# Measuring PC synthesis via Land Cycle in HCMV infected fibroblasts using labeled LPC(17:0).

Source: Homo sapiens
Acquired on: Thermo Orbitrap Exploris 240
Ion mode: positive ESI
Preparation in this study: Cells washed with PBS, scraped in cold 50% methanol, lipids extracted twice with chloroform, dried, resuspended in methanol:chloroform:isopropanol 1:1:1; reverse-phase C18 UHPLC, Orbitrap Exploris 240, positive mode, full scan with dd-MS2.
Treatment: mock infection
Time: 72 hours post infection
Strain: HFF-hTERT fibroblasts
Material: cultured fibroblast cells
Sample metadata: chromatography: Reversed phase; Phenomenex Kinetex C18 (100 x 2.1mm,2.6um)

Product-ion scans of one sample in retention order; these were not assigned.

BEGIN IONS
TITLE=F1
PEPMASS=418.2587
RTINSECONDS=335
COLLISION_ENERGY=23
134.1736 46
135.0980 68
186.2416 40
228.1694 43
228.9563 77
228.9696 100
344.2244 44
END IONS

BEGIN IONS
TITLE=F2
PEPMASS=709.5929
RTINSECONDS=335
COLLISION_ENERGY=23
130.9285 8
145.0498 9
174.0817 9
184.0735 72
185.0777 13
203.7725 8
228.9690 16
232.1203 8
306.9014 9
363.8575 10
431.1703 11
604.5939 11
641.4033 100
642.4072 25
END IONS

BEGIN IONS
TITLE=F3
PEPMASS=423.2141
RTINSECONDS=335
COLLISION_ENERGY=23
136.1232 2
212.0492 2
228.9632 2
235.2140 1
267.0204 2
423.2141 100
END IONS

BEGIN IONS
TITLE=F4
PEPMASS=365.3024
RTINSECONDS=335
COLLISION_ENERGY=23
228.9606 1
365.3025 100
END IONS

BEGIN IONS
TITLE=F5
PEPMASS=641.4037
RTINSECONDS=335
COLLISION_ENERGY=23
72.9811 3
90.9765 4
98.1112 3
101.9245 4
301.2114 23
371.9597 3
414.3889 4
439.6801 4
477.9211 3
478.8246 3
573.4172 15
624.6511 4
641.4033 100
END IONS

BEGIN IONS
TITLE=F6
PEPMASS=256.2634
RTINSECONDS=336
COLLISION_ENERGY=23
256.2630 100
END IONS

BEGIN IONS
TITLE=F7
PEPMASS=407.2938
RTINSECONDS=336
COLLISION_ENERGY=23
407.1641 2
407.2937 100
END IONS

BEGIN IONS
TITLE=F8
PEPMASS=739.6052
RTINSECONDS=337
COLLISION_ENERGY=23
89.9315 43
122.8800 43
130.0286 43
180.7935 45
184.0734 100
191.8664 37
203.1487 40
291.0774 46
381.2964 72
399.2968 48
409.0038 49
END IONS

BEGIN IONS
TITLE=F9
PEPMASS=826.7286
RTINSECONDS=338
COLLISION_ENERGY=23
102.1277 100
103.1312 2
END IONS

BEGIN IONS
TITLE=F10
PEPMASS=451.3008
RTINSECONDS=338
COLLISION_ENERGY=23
228.9681 1
451.3011 100
END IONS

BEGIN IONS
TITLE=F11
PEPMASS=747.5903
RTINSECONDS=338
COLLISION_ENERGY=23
184.0731 3
407.2939 1
747.5910 100
END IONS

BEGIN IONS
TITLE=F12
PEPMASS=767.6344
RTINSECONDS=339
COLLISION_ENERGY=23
117.0915 12
135.0293 12
164.1969 10
184.0736 45
228.9536 11
228.9671 41
267.2686 16
306.2154 10
483.3531 12
750.6058 100
751.6030 18
END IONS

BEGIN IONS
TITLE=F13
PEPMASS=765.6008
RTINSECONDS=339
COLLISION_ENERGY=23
184.0735 100
194.7960 31
202.0890 42
429.2724 29
747.5920 39
END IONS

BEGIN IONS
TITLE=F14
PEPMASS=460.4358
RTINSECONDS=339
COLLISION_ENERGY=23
74.8775 48
132.9248 48
202.0656 100
228.9624 73
252.1895 46
END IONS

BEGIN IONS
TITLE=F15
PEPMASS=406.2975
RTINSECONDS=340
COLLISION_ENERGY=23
97.8627 2
160.9036 2
220.0714 2
321.7137 2
360.3239 3
406.2972 100
END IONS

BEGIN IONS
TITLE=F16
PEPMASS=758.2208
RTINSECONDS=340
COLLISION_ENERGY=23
149.0448 15
167.0557 9
184.0733 70
221.0849 19
225.0435 15
239.0954 21
281.0511 44
299.0614 100
341.0183 12
355.0696 47
359.0283 37
415.0368 45
429.0887 64
503.1078 63
END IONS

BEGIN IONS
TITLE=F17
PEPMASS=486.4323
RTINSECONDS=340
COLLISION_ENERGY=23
88.9783 100
197.9135 49
217.1427 54
228.9612 58
361.7108 48
401.4194 45
429.2766 98
469.1792 48
END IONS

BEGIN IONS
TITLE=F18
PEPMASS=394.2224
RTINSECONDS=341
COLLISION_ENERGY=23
88.9781 31
176.1009 34
228.9713 100
END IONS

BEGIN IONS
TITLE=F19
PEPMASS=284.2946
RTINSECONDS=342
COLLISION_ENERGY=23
284.2944 100
END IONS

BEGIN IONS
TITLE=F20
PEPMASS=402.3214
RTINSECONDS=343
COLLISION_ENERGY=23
91.8795 67
143.1262 63
228.9629 100
370.7781 62
END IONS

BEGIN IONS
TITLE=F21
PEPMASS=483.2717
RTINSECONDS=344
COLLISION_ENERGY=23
61.8960 65
133.0864 100
212.9398 80
428.2881 98
454.9533 69
END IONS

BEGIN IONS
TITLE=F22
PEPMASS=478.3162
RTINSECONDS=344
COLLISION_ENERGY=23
201.9061 35
203.0812 34
228.9640 100
END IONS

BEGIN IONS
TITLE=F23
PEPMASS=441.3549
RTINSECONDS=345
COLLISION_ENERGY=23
113.9839 1
166.8661 1
195.1785 1
225.0903 1
228.9669 2
441.3544 100
END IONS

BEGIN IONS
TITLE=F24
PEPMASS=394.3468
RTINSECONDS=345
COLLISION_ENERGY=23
84.9677 2
88.9780 2
112.9564 2
133.9737 2
135.0471 1
146.1686 2
198.8836 1
326.7062 2
351.0288 1
394.3469 100
END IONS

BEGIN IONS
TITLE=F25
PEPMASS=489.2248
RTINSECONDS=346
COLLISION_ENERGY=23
82.9761 1
83.8783 1
145.9242 2
202.0891 3
228.9593 2
377.1862 4
433.2505 5
489.2255 100
END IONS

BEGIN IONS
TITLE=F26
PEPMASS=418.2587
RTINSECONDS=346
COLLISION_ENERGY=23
69.0805 32
71.0259 28
197.9492 24
228.9674 100
266.9158 27
317.2130 26
330.1923 29
END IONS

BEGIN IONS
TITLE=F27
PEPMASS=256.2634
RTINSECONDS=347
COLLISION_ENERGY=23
256.2630 100
END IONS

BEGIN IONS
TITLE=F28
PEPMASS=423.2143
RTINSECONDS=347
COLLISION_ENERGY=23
70.0476 2
90.9829 2
228.9587 3
228.9710 3
423.2140 100
END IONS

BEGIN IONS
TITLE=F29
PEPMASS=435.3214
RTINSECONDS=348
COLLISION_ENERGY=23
171.0466 94
191.1377 93
259.2690 99
373.6803 96
396.1029 100
END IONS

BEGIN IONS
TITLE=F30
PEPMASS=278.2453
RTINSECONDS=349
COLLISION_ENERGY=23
54.0240 13
149.0237 22
228.9638 37
278.2450 100
END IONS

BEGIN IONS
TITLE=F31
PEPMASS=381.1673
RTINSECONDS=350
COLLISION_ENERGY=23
51.9209 2
99.1051 2
160.1087 2
208.0067 2
381.1670 100
END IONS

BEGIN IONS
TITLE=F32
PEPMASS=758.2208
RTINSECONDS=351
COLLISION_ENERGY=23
149.0452 8
184.0733 100
221.0842 17
225.0428 7
239.0957 16
281.0509 36
295.1026 6
299.0615 69
341.0187 11
355.0697 42
359.0284 20
415.0359 32
429.0886 55
503.1068 43
END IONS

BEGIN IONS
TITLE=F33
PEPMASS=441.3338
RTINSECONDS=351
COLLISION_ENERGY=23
82.0000 2
206.1744 2
254.7453 3
366.8564 3
422.1451 2
441.3338 100
END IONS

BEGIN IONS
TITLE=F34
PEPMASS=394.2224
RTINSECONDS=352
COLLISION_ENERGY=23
51.0120 49
108.8529 59
128.9537 56
202.0890 100
226.0500 59
228.9690 79
308.2393 59
390.9762 57
END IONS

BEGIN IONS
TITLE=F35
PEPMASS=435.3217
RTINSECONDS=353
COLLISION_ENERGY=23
57.9787 21
80.9743 25
90.8981 22
156.1418 32
188.0135 21
228.9685 100
END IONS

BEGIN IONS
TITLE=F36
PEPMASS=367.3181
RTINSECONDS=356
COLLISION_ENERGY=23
367.3179 100
END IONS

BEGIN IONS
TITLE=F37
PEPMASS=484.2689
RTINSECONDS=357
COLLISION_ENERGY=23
89.0599 9
202.0657 15
228.9670 14
277.9739 8
283.9385 8
409.0775 8
467.3554 8
484.2744 100
END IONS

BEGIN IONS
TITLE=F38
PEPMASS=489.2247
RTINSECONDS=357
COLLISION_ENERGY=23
143.9652 2
165.9509 2
228.9682 5
269.7759 2
377.1876 47
433.2496 61
434.2505 2
489.2248 100
END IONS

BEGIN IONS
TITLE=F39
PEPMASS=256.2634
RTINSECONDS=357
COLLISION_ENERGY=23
256.2632 100
END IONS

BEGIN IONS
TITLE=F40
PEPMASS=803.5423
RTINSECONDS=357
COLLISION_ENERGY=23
115.0755 10
184.0651 7
184.0728 32
185.0770 7
185.1839 7
228.9626 32
228.9768 11
413.2661 100
430.7504 7
723.8066 7
END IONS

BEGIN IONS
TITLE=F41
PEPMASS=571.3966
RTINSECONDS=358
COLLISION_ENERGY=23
84.9737 1
94.8784 1
140.9110 1
342.1404 1
378.9218 1
408.8741 1
420.6785 1
571.3965 100
END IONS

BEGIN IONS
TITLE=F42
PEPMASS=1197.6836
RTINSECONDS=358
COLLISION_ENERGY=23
228.9575 1
228.9725 1
336.0670 14
599.9167 1
624.6655 1
788.3589 1
884.6064 13
885.6079 1
906.5843 1
1179.6738 21
1180.6752 2
1197.6840 100
END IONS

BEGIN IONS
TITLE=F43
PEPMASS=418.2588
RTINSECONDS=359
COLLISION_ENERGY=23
66.9023 93
129.0770 86
298.0821 100
301.6785 99
329.3967 84
END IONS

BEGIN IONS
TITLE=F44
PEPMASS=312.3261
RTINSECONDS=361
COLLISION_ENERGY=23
228.9712 1
312.3258 100
END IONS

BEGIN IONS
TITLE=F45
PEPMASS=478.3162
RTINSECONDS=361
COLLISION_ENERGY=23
65.9955 32
126.0196 30
228.9560 34
228.9687 100
254.2366 32
259.7825 29
END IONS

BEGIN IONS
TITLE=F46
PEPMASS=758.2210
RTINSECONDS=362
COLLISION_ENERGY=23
149.0452 9
184.0732 100
221.0847 13
225.0434 8
239.0950 12
281.0510 32
299.0613 62
341.0178 7
355.0692 33
359.0286 28
415.0362 29
429.0880 45
503.1064 45
740.5226 8
END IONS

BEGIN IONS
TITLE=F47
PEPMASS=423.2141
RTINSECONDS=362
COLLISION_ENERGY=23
69.9782 1
85.9361 1
138.0593 1
174.1929 1
194.0828 1
202.0655 3
228.9633 3
423.2138 100
END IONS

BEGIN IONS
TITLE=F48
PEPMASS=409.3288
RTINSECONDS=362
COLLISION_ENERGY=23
79.9949 2
112.8802 2
200.1426 1
250.7503 1
367.9563 2
409.3288 100
END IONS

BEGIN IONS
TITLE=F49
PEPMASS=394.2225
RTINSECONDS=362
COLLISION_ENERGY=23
55.0829 66
83.9744 90
83.9775 73
135.1210 70
157.1948 68
162.8143 69
170.0917 58
200.1545 68
228.9654 100
235.9174 61
END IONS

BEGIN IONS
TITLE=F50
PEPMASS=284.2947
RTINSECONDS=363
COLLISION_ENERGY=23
284.2945 100
END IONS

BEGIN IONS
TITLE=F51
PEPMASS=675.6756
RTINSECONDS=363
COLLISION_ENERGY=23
88.9434 13
89.0598 12
90.9496 10
184.0732 100
202.0657 16
211.9716 11
228.9635 19
284.2635 11
338.3424 20
378.0370 11
399.4180 12
514.5019 11
536.0101 11
607.2229 12
END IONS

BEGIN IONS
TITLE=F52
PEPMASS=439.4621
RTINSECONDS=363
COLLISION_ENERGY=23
51.9759 53
98.9707 56
202.0891 100
279.9044 56
354.8306 55
END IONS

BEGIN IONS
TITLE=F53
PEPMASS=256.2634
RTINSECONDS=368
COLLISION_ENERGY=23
256.2631 100
END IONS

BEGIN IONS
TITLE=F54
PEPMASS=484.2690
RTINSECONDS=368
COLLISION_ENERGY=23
53.0253 6
129.9306 6
202.0656 15
213.7733 7
228.9676 20
399.1775 8
484.2736 100
END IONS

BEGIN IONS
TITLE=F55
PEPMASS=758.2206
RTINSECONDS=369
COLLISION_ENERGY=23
149.0452 10
184.0733 100
221.0847 12
281.0509 19
299.0616 46
300.0622 26
355.0701 12
356.0710 15
359.0287 14
416.0381 14
429.0876 22
430.0867 21
503.1071 12
504.1074 25
END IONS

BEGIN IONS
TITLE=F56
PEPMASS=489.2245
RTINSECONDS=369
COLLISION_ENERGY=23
260.7183 2
322.8542 2
377.1570 3
377.1874 59
433.2500 75
471.4072 2
489.2252 100
END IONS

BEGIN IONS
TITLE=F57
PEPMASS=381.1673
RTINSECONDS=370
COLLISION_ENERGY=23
60.9319 2
93.9450 1
290.0173 2
302.2708 2
381.1671 100
END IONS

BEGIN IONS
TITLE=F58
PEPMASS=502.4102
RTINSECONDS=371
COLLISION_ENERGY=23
63.0043 42
67.0692 40
228.9608 73
263.9571 43
281.0516 44
299.0607 68
415.0367 100
END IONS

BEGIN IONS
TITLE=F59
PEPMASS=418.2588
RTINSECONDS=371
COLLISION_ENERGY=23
59.7320 69
67.9454 75
120.5112 74
122.6561 78
137.8102 75
169.7419 81
294.1886 100
326.6215 75
397.0374 85
END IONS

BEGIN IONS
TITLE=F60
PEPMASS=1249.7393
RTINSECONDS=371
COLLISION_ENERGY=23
884.6030 1
1249.7384 100
END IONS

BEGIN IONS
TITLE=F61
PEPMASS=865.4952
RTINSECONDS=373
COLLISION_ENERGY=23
509.2061 1
865.4944 100
END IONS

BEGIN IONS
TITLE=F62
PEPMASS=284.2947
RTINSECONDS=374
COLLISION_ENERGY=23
284.2946 100
END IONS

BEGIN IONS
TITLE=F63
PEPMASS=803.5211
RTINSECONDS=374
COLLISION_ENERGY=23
125.9817 3
162.1585 3
184.0734 100
185.0772 12
202.0778 18
203.0810 3
297.2477 4
319.1655 4
323.2666 3
339.2904 17
385.2747 12
785.5893 22
803.5156 5
END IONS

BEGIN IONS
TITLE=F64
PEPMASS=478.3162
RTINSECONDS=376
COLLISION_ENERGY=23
90.0626 12
129.0499 13
160.9489 12
179.0244 12
202.0778 100
268.7025 14
352.7915 15
448.0144 12
END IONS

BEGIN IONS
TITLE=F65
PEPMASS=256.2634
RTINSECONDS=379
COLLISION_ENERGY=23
256.2632 100
END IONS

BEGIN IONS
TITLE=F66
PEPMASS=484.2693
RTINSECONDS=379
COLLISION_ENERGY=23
191.8204 7
202.0890 14
223.9273 7
273.7794 9
378.2311 7
467.3592 12
484.2746 100
END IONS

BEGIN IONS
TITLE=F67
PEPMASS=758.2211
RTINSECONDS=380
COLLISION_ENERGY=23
149.0452 16
184.0732 73
202.0889 10
221.0846 20
225.0429 12
239.0950 17
281.0505 51
299.0615 100
341.0179 17
355.0692 55
359.0280 42
415.0358 50
429.0887 69
503.1072 61
END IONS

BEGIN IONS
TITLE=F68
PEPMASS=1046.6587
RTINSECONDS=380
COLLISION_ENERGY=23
884.6011 1
1046.6575 100
END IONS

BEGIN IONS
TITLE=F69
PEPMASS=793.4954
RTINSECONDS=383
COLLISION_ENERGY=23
107.9669 1
184.0735 3
228.9619 1
228.9741 1
266.8193 1
327.0133 1
385.7854 1
690.4641 1
793.4950 100
END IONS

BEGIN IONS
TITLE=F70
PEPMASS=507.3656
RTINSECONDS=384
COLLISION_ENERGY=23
59.0021 1
292.9695 1
368.9253 1
507.3650 100
END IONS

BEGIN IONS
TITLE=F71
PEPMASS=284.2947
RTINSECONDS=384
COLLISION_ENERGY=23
284.2944 100
END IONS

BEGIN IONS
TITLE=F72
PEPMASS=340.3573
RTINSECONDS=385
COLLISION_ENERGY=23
340.2943 6
340.3571 100
END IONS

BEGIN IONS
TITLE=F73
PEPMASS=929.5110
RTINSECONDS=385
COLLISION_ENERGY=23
228.9642 1
286.9901 21
625.2744 1
625.5155 1
647.2584 1
793.4901 1
819.5061 1
911.4965 1
929.5106 100
END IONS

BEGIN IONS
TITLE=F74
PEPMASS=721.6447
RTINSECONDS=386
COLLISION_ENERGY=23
135.9488 1
184.0733 18
185.0770 2
273.2895 1
359.2573 1
380.3163 2
439.3878 1
721.6440 100
END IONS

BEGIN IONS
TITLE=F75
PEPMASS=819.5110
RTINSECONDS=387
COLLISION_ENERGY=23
463.2201 1
481.2295 1
819.5109 100
END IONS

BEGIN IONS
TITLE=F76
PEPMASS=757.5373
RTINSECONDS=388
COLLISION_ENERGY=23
184.0738 19
202.0889 14
207.9978 55
221.0843 24
239.0954 18
281.0505 41
299.0613 100
355.0687 37
359.0281 36
415.0365 44
429.0883 71
503.1075 52
550.4926 18
697.5280 17
END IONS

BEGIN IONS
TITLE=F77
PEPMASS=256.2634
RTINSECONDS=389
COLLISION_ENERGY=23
256.2632 100
END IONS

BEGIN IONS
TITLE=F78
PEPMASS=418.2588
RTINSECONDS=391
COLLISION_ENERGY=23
95.8597 65
144.1169 71
150.0772 65
200.0867 72
215.1958 73
228.9635 100
264.9602 67
269.8117 63
344.7549 62
END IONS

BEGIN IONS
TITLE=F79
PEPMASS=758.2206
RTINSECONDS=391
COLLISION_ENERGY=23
184.0731 53
207.9985 20
221.0844 22
239.0951 19
281.0502 48
299.0612 100
355.0692 53
359.0279 37
415.0355 42
429.0872 61
503.1059 60
617.4542 31
700.4867 52
715.4276 27
END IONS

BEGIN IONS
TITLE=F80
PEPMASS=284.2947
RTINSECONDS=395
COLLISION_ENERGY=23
284.2946 100
END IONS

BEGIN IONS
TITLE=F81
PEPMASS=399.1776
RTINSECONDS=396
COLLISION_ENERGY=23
57.0698 1
75.0378 1
116.1069 2
134.1175 2
149.0415 1
155.1426 1
228.9705 2
273.9173 1
380.3524 1
381.3563 1
399.1775 100
END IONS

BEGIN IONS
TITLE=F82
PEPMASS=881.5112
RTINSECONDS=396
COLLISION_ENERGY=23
118.9250 1
130.9783 1
184.0729 1
286.9899 19
332.6975 1
398.1966 1
532.1132 1
711.5381 1
726.5056 1
881.5110 100
END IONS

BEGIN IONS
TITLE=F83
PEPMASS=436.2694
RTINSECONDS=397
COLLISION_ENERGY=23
77.9454 84
88.9780 79
227.7392 83
290.1187 81
313.3756 100
340.9863 95
348.7704 90
END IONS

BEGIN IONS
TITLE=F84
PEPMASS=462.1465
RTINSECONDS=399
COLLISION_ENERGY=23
54.0841 67
82.0317 54
143.8939 60
172.0487 58
183.1555 56
185.1024 50
228.9674 100
237.2727 64
383.3770 64
END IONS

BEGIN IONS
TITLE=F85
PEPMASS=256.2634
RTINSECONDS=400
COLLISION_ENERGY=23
256.2632 100
END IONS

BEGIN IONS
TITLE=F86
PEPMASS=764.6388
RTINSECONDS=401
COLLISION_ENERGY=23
184.0733 2
482.3842 1
500.3941 5
623.4982 1
721.4731 1
764.6382 100
END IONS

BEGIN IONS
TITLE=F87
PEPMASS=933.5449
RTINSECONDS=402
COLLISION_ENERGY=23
228.9637 1
283.0188 46
286.9900 8
287.9934 2
288.9954 2
651.5338 12
673.5156 32
674.5186 1
691.5247 2
933.5379 100
END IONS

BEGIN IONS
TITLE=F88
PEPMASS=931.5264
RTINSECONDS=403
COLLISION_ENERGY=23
286.9901 21
627.5319 1
647.2577 1
931.5262 100
END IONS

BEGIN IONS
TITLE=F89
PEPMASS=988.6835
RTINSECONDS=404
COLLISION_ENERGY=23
286.9900 4
341.3050 14
627.5332 100
628.5383 6
725.5559 3
729.5038 2
920.5322 3
931.5267 31
957.5270 4
971.5375 3
END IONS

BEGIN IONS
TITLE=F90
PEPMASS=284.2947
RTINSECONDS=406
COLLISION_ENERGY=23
284.2943 100
END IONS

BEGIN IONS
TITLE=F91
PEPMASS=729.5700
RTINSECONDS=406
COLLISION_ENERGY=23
184.0732 87
185.0768 3
210.0696 3
546.5051 2
670.4963 4
711.5598 100
712.5636 2
729.5710 5
END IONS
